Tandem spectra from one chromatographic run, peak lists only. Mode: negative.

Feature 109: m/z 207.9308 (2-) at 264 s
61.9874=3%, 87.9241=95%, 88.9320=7%
101.9397=4%, 103.9191=100%, 104.9268=10%
105.9348=11%, 106.9424=8%, 118.9423=7%
123.9450=8%, 127.8691=4%, 145.9294=5%
149.9764=3%, 179.9358=23%

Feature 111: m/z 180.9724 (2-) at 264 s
55.5063=2%, 57.1197=2%, 65.3763=2%
72.8510=2%, 74.9382=2%, 78.9577=2%
83.0236=3%, 92.9187=8%, 92.9926=32%
112.9845=100%, 136.9090=4%, 136.9826=96%
152.9167=4%, 180.9727=21%

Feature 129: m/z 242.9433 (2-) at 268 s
54.6556=1%, 111.4216=1%, 118.9651=6%
122.8936=2%, 142.3268=1%, 146.9602=60%
174.9553=100%

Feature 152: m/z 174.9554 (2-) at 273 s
54.6559=1%, 102.9701=1%, 116.9274=1%
118.9652=21%, 146.9601=100%, 174.9553=10%

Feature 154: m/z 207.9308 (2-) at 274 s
87.9241=85%, 88.9319=7%, 101.9405=5%
103.9191=100%, 104.9273=12%, 105.9347=11%
106.9428=7%, 117.9350=3%, 118.9426=4%
123.9456=8%, 127.8695=5%, 145.9298=4%
161.2011=3%, 179.9357=22%

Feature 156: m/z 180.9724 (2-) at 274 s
65.3760=2%, 65.3795=3%, 78.9578=2%
83.0239=3%, 92.9185=7%, 92.9925=33%
96.9685=2%, 112.9844=100%, 127.2171=2%
134.2519=2%, 136.9087=3%, 136.9825=98%
152.9161=4%, 180.9730=24%

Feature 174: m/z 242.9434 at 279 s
65.3408=2%, 104.3692=2%, 118.9650=5%
146.9602=70%, 153.7088=2%, 174.9553=100%

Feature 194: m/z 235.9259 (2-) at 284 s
87.9241=67%, 88.9321=24%, 90.9474=7%
101.9396=10%, 102.9476=37%, 103.9191=100%
104.9265=6%, 105.9347=7%, 106.9424=9%
123.9458=5%, 145.9294=21%, 146.9376=52%
164.9303=17%, 190.9277=10%

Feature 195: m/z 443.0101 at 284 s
51.3094=9%, 55.2652=12%, 63.3763=10%
68.7703=11%, 79.5827=11%, 80.2098=11%
200.6054=12%, 397.0043=100%, 439.4770=11%

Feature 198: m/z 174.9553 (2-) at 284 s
118.9651=20%, 146.9601=100%, 174.9554=11%

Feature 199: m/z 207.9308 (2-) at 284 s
61.9872=3%, 69.8438=3%, 87.9241=91%
88.9318=10%, 90.9475=3%, 101.9394=4%
103.9190=100%, 104.9269=13%, 105.9348=11%
106.9425=6%, 118.9421=5%, 123.9454=7%
145.9295=6%, 179.9353=22%

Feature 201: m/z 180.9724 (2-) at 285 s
50.6301=2%, 83.0238=4%, 92.9188=6%
92.9925=36%, 96.9685=2%, 111.2477=2%
112.9844=100%, 122.4175=2%, 131.1068=2%
136.9086=3%, 136.9825=96%, 141.1014=2%
152.9172=4%, 180.9722=23%

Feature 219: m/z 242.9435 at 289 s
118.9653=5%, 133.8875=1%, 146.9601=75%
174.9553=100%, 226.1396=2%

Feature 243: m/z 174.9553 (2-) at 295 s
118.9651=21%, 146.9601=100%, 174.9555=10%

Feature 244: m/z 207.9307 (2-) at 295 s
50.3195=4%, 87.9241=92%, 88.9320=9%
101.9398=4%, 103.9191=100%, 104.9270=12%
105.9349=13%, 106.9426=4%, 114.6776=4%
118.9429=10%, 123.9454=15%, 127.8691=4%
156.8453=3%, 179.9351=26%

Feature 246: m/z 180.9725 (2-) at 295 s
69.0656=2%, 78.9579=2%, 81.3118=2%
83.0241=4%, 92.4260=2%, 92.9189=5%
92.9926=32%, 96.9686=2%, 112.9845=96%
136.9091=3%, 136.9825=100%, 152.9164=5%
159.1503=2%, 180.9729=22%

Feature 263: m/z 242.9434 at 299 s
60.9765=2%, 118.9652=5%, 146.9601=63%
174.9552=100%, 224.0202=2%, 232.2946=1%

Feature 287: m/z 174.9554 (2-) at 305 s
54.6558=1%, 116.9273=1%, 118.9651=20%
146.9601=100%, 174.9553=10%

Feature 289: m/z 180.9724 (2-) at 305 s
72.5848=2%, 78.9578=2%, 83.0240=3%
92.9191=5%, 92.9926=35%, 100.0517=2%
104.4003=2%, 112.9844=100%, 127.2767=2%
136.9092=4%, 136.9825=96%, 152.9167=5%
180.9732=23%

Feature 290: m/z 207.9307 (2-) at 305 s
61.9872=3%, 87.9241=71%, 88.9320=9%
103.9190=100%, 104.9269=10%, 105.9343=9%
106.9423=7%, 118.9429=6%, 123.9452=12%
153.6943=3%, 179.9355=27%, 188.4850=4%
199.8877=3%

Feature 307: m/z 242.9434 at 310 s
90.0509=2%, 118.9654=4%, 146.9601=72%
174.9553=100%, 176.0622=2%, 220.9410=2%

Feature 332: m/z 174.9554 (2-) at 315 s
54.6554=1%, 118.9652=20%, 146.9602=100%
174.9553=11%

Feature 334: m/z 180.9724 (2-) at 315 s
54.7272=2%, 92.9187=5%, 92.9926=37%
112.9844=100%, 116.0350=2%, 136.9087=4%
136.9825=91%, 152.9040=2%, 152.9168=3%
180.9726=24%

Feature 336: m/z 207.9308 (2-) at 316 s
71.9012=4%, 84.0021=3%, 87.9241=92%
88.9321=7%, 103.9190=100%, 104.9268=10%
105.9346=11%, 106.9428=6%, 118.9425=7%
123.9450=12%, 127.8692=4%, 145.9300=7%
179.9354=21%, 188.7373=4%

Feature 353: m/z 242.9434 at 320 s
65.8841=1%, 87.9269=1%, 118.9651=5%
146.9601=68%, 159.8363=2%, 174.9553=100%

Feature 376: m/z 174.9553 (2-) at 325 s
54.6557=1%, 118.9651=20%, 146.9601=100%
174.9551=10%

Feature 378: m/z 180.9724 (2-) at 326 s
62.5811=2%, 81.7020=2%, 81.8482=2%
83.0241=4%, 91.0576=2%, 92.9188=5%
92.9927=33%, 98.8561=2%, 112.9844=94%
133.0726=2%, 136.9086=3%, 136.9826=100%
152.9168=4%, 180.9727=24%

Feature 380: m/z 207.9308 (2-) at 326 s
52.7233=3%, 78.9534=4%, 87.9241=75%
88.9315=5%, 103.9190=100%, 104.9270=13%
105.9347=7%, 106.9427=6%, 118.9425=4%
119.1171=4%, 123.9456=13%, 179.9362=21%

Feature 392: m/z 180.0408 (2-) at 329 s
57.1063=3%, 57.1093=1%, 75.8719=2%
107.0367=6%, 112.9848=7%, 122.0235=13%
136.9826=5%, 137.0346=100%, 150.0188=10%
178.0254=13%, 180.0410=54%

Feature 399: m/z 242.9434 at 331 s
52.9833=1%, 61.9871=5%, 118.9652=5%
146.9601=61%, 174.9552=100%, 232.7587=1%

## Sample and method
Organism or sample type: Homo sapiens
MS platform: Thermo Q Exactive HF hybrid Orbitrap
Preparation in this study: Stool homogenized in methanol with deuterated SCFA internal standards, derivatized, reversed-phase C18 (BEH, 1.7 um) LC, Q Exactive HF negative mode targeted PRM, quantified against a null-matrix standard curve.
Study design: Targeted LC-MS/MS of short chain fatty acids in stool from children at high risk of peanut allergy. Stool was sampled in infancy and again in mid-childhood, and children were grouped by whether they developed peanut allergy by mid-childhood.
Run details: time: mid-childhood; material: stool; method: reversed phase C18, negative mode, targeted PRM, derivatized SCFA; clinical group: no peanut allergy
Study: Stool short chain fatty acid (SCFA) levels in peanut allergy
